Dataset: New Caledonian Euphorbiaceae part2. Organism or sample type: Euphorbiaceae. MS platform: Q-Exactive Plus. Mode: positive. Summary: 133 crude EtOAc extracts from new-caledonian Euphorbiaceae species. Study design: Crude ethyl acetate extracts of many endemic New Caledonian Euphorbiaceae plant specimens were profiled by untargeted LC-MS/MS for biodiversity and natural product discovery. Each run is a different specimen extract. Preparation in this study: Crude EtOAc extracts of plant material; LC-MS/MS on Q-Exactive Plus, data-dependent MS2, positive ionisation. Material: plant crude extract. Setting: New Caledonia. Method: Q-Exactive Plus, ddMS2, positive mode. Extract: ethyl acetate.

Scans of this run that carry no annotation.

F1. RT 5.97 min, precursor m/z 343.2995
mz,intensity
69.0705,20
81.0704,70
85.0653,19
93.0703,20
95.0859,100
107.0858,40
109.1014,67
119.0857,24
121.1014,46
123.1170,46
133.1012,23
135.1168,44
137.1325,43
147.1168,27
149.1325,32
161.1325,25
163.1480,26
173.1324,17
175.1482,17
189.1638,20
201.1638,19
325.2885,24

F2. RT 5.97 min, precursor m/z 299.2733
mz,intensity
69.0705,30
81.0704,48
95.0859,100
107.0858,36
109.1014,73
119.0857,21
121.1013,47
123.1169,44
133.1012,27
135.1168,33
137.1324,25
147.1167,46
149.1324,38
161.1324,58
175.1482,28
189.1637,51
191.1794,26
201.1635,27
203.1794,47
215.1793,33
217.1948,27
299.2730,65

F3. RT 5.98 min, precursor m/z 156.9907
mz,intensity
74.9381,29
78.9975,4
92.9485,9
97.0080,7
106.9923,24
115.9643,100
125.0026,26
133.9747,17

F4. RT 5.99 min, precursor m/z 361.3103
mz,intensity
69.0706,23
71.0496,25
81.0704,49
93.0701,32
95.0859,100
107.0859,60
109.1015,86
113.0961,29
119.0856,42
121.1013,62
123.1168,50
133.1011,36
135.1170,64
137.1324,17
147.1166,45
149.1326,24
159.1167,22
161.1323,41
163.1481,37
175.1484,21
189.1636,39
191.1794,49

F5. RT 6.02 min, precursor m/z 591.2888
mz,intensity
95.0860,2
194.0794,5
220.0939,8
294.1310,12
320.1463,19
322.1275,2
394.1834,13
419.1786,44
420.1959,11
435.1752,6
491.2357,85
492.2412,11
519.2316,46
520.2362,8
535.2250,7
591.2884,100

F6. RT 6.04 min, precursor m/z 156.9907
mz,intensity
74.9380,30
78.9975,4
92.9484,9
97.0079,7
106.9922,23
115.9642,100
125.0026,24
133.9746,17

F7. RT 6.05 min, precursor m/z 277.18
mz,intensity
55.0549,7
67.0548,13
69.0704,13
79.0547,14
81.0703,25
83.0860,6
93.0702,29
95.0859,15
105.0701,8
107.0857,19
109.0650,7
109.1014,10
111.0443,11
119.0857,7
121.1012,11
133.1011,9
135.1168,11
137.0596,100
137.0956,6
147.1167,8
149.1324,7
161.1324,7

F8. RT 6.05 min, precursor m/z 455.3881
mz,intensity
69.0704,40
81.0704,63
83.0859,32
93.0702,45
95.0859,100
97.1014,27
105.0702,29
107.0858,69
109.1014,88
119.0857,37
121.1013,51
123.1169,74
133.1013,37
135.1168,49
145.1011,30
147.1169,51
149.1324,51
159.1168,37
161.1324,32
163.1477,27
175.1481,24
201.1636,23

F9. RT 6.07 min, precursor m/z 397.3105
mz,intensity
81.0704,52
93.0703,32
95.0859,100
105.0702,30
107.0858,73
109.1014,77
119.0857,44
121.1013,67
123.1170,32
133.1013,39
135.1168,56
145.1011,21
147.1168,61
149.1324,29
159.1167,26
161.1325,62
163.1481,22
175.1483,25
189.1636,28
191.1794,58
203.1795,23
324.3256,24

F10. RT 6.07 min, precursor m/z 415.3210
mz,intensity
81.0704,36
93.0702,26
95.0859,100
105.0701,26
107.0858,47
109.1014,72
119.0857,40
121.1013,66
123.1168,28
133.1011,36
135.1168,50
147.1168,60
149.1322,33
159.1169,27
161.1324,49
163.1481,31
175.1113,19
175.1480,19
189.1635,28
191.1792,74
203.1791,25
217.1948,17

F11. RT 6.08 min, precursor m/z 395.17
mz,intensity
57.0705,3
95.0857,3
96.0813,2
98.0968,100
99.1000,4
107.0858,2
109.1014,2
182.1539,16
294.0898,2
311.1170,54
312.1202,4
395.1759,2

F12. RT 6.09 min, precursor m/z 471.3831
mz,intensity
69.0704,33
81.0703,64
93.0703,38
95.0858,100
105.0700,31
107.0858,83
109.1013,78
119.0856,43
121.1013,77
123.1168,75
133.1010,42
135.1169,52
145.1010,24
147.1166,47
149.1324,43
159.1167,28
161.1322,47
163.1478,18
173.1324,21
175.1479,35
187.1483,20
189.1639,17

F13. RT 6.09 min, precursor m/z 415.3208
mz,intensity
69.0704,22
81.0704,53
93.0704,35
95.0859,100
105.0702,21
107.0858,63
109.1016,67
119.0857,36
121.1013,68
123.1169,25
133.1014,36
135.1172,51
145.1009,24
147.1171,56
149.1327,37
159.1169,27
161.1322,50
163.1481,39
191.1794,59
192.1826,19
203.1792,23
297.2789,30

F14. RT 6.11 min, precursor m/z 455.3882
mz,intensity
69.0705,21
81.0704,59
83.0497,33
93.0704,20
95.0860,64
107.0859,44
109.1015,52
119.0857,31
121.1014,41
123.1170,100
133.1013,24
135.1169,38
145.1011,20
147.1169,35
149.1327,35
159.1167,24
161.1326,32
173.1324,19
175.1481,18
189.1637,18
201.1637,16
243.2108,41

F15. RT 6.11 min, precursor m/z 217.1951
mz,intensity
67.0547,8
69.0704,18
81.0704,29
93.0703,16
95.0860,57
105.0702,30
107.0859,41
109.1014,54
119.0858,28
121.1014,42
123.1171,25
133.1013,36
135.1170,19
147.1168,49
157.0111,24
159.1169,20
161.1326,63
162.1360,8
175.1483,19
189.1634,8
199.1478,10
217.1951,100

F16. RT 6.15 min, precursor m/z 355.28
mz,intensity
55.0549,20
57.0706,35
67.0549,70
69.0705,51
81.0704,100
83.0861,50
93.0702,27
95.0859,96
97.1014,39
107.0859,39
109.1014,72
119.0858,26
121.1013,62
123.1169,40
133.1011,34
135.1170,32
147.1171,27
149.1326,20
161.1321,30
175.1481,24
245.2255,32
308.8999,34

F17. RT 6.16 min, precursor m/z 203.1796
mz,intensity
67.0548,5
69.0705,6
81.0704,21
83.0860,3
84.9602,9
91.0544,4
93.0703,13
95.0859,54
105.0702,23
107.0858,32
109.1014,39
119.0857,21
121.1014,18
123.1169,8
133.1012,23
135.1168,3
147.1168,48
148.1200,3
161.1324,18
162.9736,3
175.1481,11
203.1794,100

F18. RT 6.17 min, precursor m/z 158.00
mz,intensity
55.9351,7
57.0706,2
74.9381,38
75.9359,2
76.9335,22
78.9975,12
92.9485,12
94.9440,7
97.0080,22
102.0916,10
106.9922,73
115.9643,100
116.9617,5
116.9680,3
117.9597,73
125.0026,75
128.9508,7
133.9747,18
135.9454,3
135.9700,12
142.0780,3
146.9612,2

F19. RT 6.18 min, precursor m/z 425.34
mz,intensity
64.0668,29
69.0706,22
81.0704,49
93.0703,28
95.0859,84
105.0701,21
107.0858,61
109.1015,100
119.0857,35
121.1014,70
123.1170,38
133.1013,39
135.1169,51
147.1166,45
149.1325,39
159.1168,23
161.1325,48
163.1481,26
175.1483,28
191.1796,19
203.1797,25
217.1947,22

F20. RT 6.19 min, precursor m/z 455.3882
mz,intensity
64.0757,21
69.0705,23
81.0704,55
93.0703,25
95.0859,100
105.0701,25
107.0858,53
109.1014,66
111.0807,21
119.0857,36
121.1013,67
123.1169,48
133.1012,33
135.1167,45
147.1168,45
149.1323,47
159.1166,24
161.1324,49
163.1482,27
175.1480,30
189.1636,24
231.2106,23

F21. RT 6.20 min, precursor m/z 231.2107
mz,intensity
67.0548,8
69.0704,18
81.0703,29
83.0859,11
93.0702,18
95.0859,49
105.0700,17
107.0859,23
109.1015,49
119.0858,27
121.1015,34
123.1170,36
133.1011,23
135.1169,30
137.1323,11
147.1168,30
149.1322,18
161.1324,47
175.1481,58
176.1516,8
189.1638,16
231.2105,100

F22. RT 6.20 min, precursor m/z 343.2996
mz,intensity
81.0704,60
85.0654,26
93.0703,23
95.0859,100
107.0859,44
109.1015,71
119.0857,26
121.1014,45
123.1169,53
133.1014,31
135.1169,40
137.1325,52
147.1166,26
149.1326,39
159.1167,19
161.1325,29
163.1480,30
173.1323,25
175.1480,19
201.1638,19
240.2319,22
325.2885,32

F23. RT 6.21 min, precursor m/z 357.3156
mz,intensity
69.0705,18
81.0704,61
83.0860,15
93.0703,27
95.0859,100
105.0701,14
107.0857,51
109.1014,68
119.0858,23
121.1013,51
123.1169,37
133.1014,24
135.1169,39
137.1323,26
147.1169,31
149.1325,43
161.1325,22
163.1480,24
177.1632,20
189.1638,24
203.1798,26
217.1950,14

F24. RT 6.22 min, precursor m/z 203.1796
mz,intensity
67.0547,5
69.0705,9
81.0703,22
83.0858,4
84.9602,26
91.0546,4
93.0703,15
95.0859,57
105.0701,26
107.0858,34
109.1014,42
119.0856,33
121.1013,20
123.1169,9
133.1012,33
145.1006,5
147.1167,55
161.1324,23
162.9738,8
175.1479,15
180.9842,7
203.1793,100

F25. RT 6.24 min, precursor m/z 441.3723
mz,intensity
69.0704,26
81.0703,56
93.0702,39
95.0858,100
107.0857,74
109.1014,73
119.0856,38
121.1013,69
123.1168,60
133.1011,46
135.1166,65
147.1166,50
149.0959,41
149.1322,55
159.1166,40
161.1326,40
163.1479,28
173.1325,33
175.1480,34
189.1633,27
191.1793,37
340.3200,37

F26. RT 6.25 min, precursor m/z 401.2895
mz,intensity
55.0549,7
57.0706,100
64.0683,23
67.0548,21
69.0339,7
69.0704,22
71.0861,85
81.0340,8
81.0703,40
83.0860,33
85.1016,56
93.0702,7
95.0858,70
97.0288,73
97.1015,20
99.0442,14
107.0857,11
109.0285,9
109.1014,37
123.1170,16
127.0390,19
283.2626,78

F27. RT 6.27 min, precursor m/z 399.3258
mz,intensity
69.0703,13
81.0703,40
93.0702,20
95.0858,100
107.0857,40
109.1013,44
119.0856,22
121.1012,46
123.1169,18
133.1011,24
135.1167,62
147.1167,35
149.1323,42
159.1165,13
161.1323,24
163.1480,16
173.1321,13
177.1272,20
189.1635,16
191.1792,69
203.1792,18
217.1950,14

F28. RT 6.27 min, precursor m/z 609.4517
mz,intensity
67.0548,66
81.0704,100
93.0703,60
95.0859,94
107.0858,69
109.1013,51
119.0860,50
121.1015,52
133.1013,53
145.1012,72
157.1008,51
159.1165,45
171.1166,66
183.1163,66
185.1324,54
195.1163,46
197.1324,57
209.1326,42
211.1478,52
225.1635,50
517.4039,58
609.4547,44

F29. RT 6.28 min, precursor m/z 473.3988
mz,intensity
55.0549,24
69.0705,37
81.0704,61
83.0860,29
93.0703,32
95.0859,100
97.1015,32
99.0444,20
107.0858,64
109.1014,87
119.0857,23
121.1013,60
123.1170,58
133.1012,28
135.1169,48
137.1325,19
147.1169,21
149.1324,47
161.1324,21
163.1480,33
175.1479,16
177.1638,15

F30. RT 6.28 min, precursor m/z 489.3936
mz,intensity
69.0704,23
71.0497,7
81.0704,14
83.0496,7
93.0703,10
95.0859,28
99.0808,7
107.0857,10
109.1014,29
111.1170,29
119.0856,7
121.1013,100
123.1169,11
127.1119,8
133.1012,10
135.1168,11
139.1116,81
145.1011,6
147.1167,10
157.1222,63
159.1168,9
161.1326,8
